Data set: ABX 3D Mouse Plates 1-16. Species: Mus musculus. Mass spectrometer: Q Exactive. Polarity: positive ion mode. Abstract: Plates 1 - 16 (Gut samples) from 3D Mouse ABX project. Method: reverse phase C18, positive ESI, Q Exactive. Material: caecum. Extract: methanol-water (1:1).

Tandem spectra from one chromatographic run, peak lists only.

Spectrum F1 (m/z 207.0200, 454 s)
113.964   5 | 115.964   100 | 116.972   7 | 133.975   39 | 156.991   5 | 165.114   6 | 165.991   6 | 166.097   3 | 184.002   11

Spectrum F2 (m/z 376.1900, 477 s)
61.950   4 | 103.095   5 | 120.081   7 | 121.089   6 | 206.844   5 | 333.152   20 | 334.161   23 | 335.167   100 | 353.180   24

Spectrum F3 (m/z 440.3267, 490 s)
51.948   2 | 51.978   2 | 158.035   17 | 281.056   2 | 305.282   5 | 426.407   2 | 440.327   100

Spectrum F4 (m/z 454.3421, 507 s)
83.994   2 | 98.094   2 | 141.887   2 | 172.050   17 | 305.282   9 | 454.342   100

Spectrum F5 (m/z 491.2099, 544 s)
57.070   4 | 222.969   31 | 238.965   6 | 248.948   18 | 266.959   100 | 267.961   5 | 278.897   5

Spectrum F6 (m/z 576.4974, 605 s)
51.956   5 | 233.845   7 | 262.891   7 | 462.090   7 | 576.502   100
